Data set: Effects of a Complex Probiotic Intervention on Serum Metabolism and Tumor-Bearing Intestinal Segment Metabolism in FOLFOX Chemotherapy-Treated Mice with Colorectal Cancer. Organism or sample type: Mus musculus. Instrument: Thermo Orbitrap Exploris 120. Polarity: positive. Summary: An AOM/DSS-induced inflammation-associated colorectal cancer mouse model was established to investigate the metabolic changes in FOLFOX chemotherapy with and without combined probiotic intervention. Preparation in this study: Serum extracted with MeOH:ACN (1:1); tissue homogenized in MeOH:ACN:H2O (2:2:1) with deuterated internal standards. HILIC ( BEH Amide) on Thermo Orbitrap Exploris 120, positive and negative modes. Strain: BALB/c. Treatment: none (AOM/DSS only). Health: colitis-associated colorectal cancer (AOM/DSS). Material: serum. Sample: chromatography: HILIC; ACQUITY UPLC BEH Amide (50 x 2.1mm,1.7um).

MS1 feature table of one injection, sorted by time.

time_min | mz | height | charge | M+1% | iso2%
1.89 | 1025.655 | 1.4e6 | 1 | 65 | -
1.89 | 560.370 | 1.3e6 | - | - | -
1.89 | 382.259 | 1.0e6 | - | - | -
1.89 | 120.853 | 9.3e5 | - | - | -
1.89 | 123.520 | 8.0e5 | - | - | -
1.89 | 279.159 | 5.8e5 | - | - | -
1.89 | 1040.748 | 5.7e5 | - | - | -
1.89 | 142.086 | 4.5e5 | - | - | -
1.90 | 566.456 | 1.9e6 | 1 | 34 | -
1.90 | 121.301 | 1.7e6 | - | - | -
1.90 | 274.183 | 1.5e6 | - | - | -
1.90 | 328.248 | 6.5e5 | - | - | -
1.90 | 1001.658 | 5.6e5 | - | - | -
1.90 | 136.084 | 4.5e5 | - | - | -
1.91 | 930.602 | 2.7e6 | - | - | -
1.91 | 116.527 | 2.3e6 | - | - | -
1.91 | 118.746 | 2.1e6 | - | - | -
1.91 | 1059.732 | 2.0e6 | 1 | 66 | -
1.91 | 705.553 | 1.8e6 | - | - | -
1.91 | 590.384 | 1.5e6 | - | - | -
1.91 | 136.086 | 6.9e5 | - | - | -
1.92 | 116.192 | 2.1e6 | - | - | -
1.92 | 131.094 | 1.5e6 | - | - | -
1.92 | 118.410 | 8.3e5 | - | - | -
1.94 | 100.622 | 2.5e6 | - | - | -
1.94 | 507.364 | 2.4e6 | - | - | -
1.94 | 564.439 | 1.6e6 | - | - | -
1.94 | 468.309 | 1.1e6 | - | - | -
1.94 | 314.232 | 9.2e5 | - | - | -
1.94 | 130.590 | 8.4e5 | - | - | -
1.95 | 116.079 | 2.0e6 | - | - | -
1.95 | 115.743 | 2.0e6 | - | - | -
1.96 | 113.412 | 1.7e6 | - | - | -
1.97 | 115.520 | 2.9e6 | - | - | -
1.97 | 1038.657 | 2.4e6 | - | - | -
1.97 | 104.107 | 2.1e6 | - | - | -
1.97 | 124.085 | 1.7e6 | - | - | -
1.97 | 115.631 | 1.7e6 | - | - | -
1.97 | 130.086 | 1.3e6 | - | - | -
1.98 | 1045.626 | 2.4e6 | - | - | -
1.98 | 127.031 | 1.5e6 | - | - | -
1.98 | 503.334 | 1.2e6 | - | - | -
1.98 | 124.337 | 7.2e5 | - | - | -
1.99 | 110.409 | 2.8e6 | - | - | -
1.99 | 866.577 | 2.0e6 | - | - | -
1.99 | 113.076 | 1.4e6 | - | - | -
1.99 | 124.210 | 1.4e6 | - | - | -
1.99 | 1003.158 | 1.3e6 | 2 | 196 | -
1.99 | 578.330 | 1.2e6 | - | - | -
1.99 | 442.351 | 8.1e5 | - | - | -
1.99 | 86.096 | 6.9e5 | - | - | -
2.00 | 515.312 | 1.8e6 | - | - | -
2.00 | 1029.628 | 1.6e6 | - | - | -
2.00 | 506.324 | 1.6e6 | - | - | -
2.00 | 507.325 | 1.5e6 | - | - | -
2.00 | 496.643 | 1.2e6 | - | - | -
2.01 | 554.391 | 2.2e6 | - | - | -
2.01 | 516.305 | 1.8e6 | - | - | -
2.01 | 857.513 | 9.6e5 | - | - | -
2.02 | 955.578 | 1.9e6 | - | - | -
2.02 | 492.308 | 1.8e6 | - | - | -
2.02 | 532.280 | 1.7e6 | - | - | -
2.02 | 995.608 | 1.2e6 | - | - | -
2.02 | 971.608 | 1.0e6 | - | - | -
2.02 | 814.686 | 8.2e5 | 1 | 33 | -
2.02 | 370.259 | 6.1e5 | - | - | -
2.02 | 377.146 | 5.5e5 | - | - | -
2.02 | 812.543 | 4.6e5 | - | - | -
2.02 | 909.544 | 4.5e5 | 1 | 67 | -
2.04 | 504.342 | 2.9e6 | - | - | -
2.04 | 758.569 | 2.8e6 | 1 | 45 | -
2.04 | 516.249 | 2.2e6 | - | - | -
2.04 | 416.337 | 1.8e6 | 1 | 22 | -
2.04 | 786.600 | 1.5e6 | 1 | 52 | -
2.04 | 138.055 | 1.4e6 | - | - | -
2.04 | 490.291 | 1.3e6 | - | - | -
2.04 | 436.282 | 1.2e6 | - | - | -
2.04 | 760.583 | 1.2e6 | 1 | 50 | 12
2.04 | 506.264 | 1.2e6 | - | - | -
2.04 | 574.315 | 8.0e5 | - | - | -
2.04 | 313.273 | 6.8e5 | - | - | -
2.04 | 171.149 | 6.3e5 | - | - | -
2.04 | 86.060 | 3.6e5 | - | - | -
2.04 | 114.091 | 3.2e5 | - | - | -
2.04 | 566.321 | 3.1e5 | - | - | -
2.04 | 186.222 | 3.0e5 | - | - | -
2.04 | 526.431 | 1.9e5 | - | - | -
2.04 | 582.292 | 1.8e5 | - | - | -
2.04 | 650.394 | 1.7e5 | - | - | -
2.04 | 135.003 | 1.6e5 | - | - | -
2.05 | 540.366 | 2.7e6 | 1 | 31 | -
2.05 | 492.249 | 2.2e6 | 1 | 21 | -
2.05 | 584.371 | 1.5e6 | 1 | 34 | -
2.05 | 248.168 | 9.8e5 | - | - | -
2.05 | 782.569 | 9.1e5 | 1 | 55 | -
2.05 | 558.319 | 7.8e5 | - | - | -
2.05 | 538.386 | 7.7e5 | 1 | 34 | -
2.05 | 466.328 | 7.4e5 | - | - | -
2.05 | 810.600 | 6.8e5 | 1 | 56 | -
2.05 | 326.196 | 6.4e5 | - | - | -
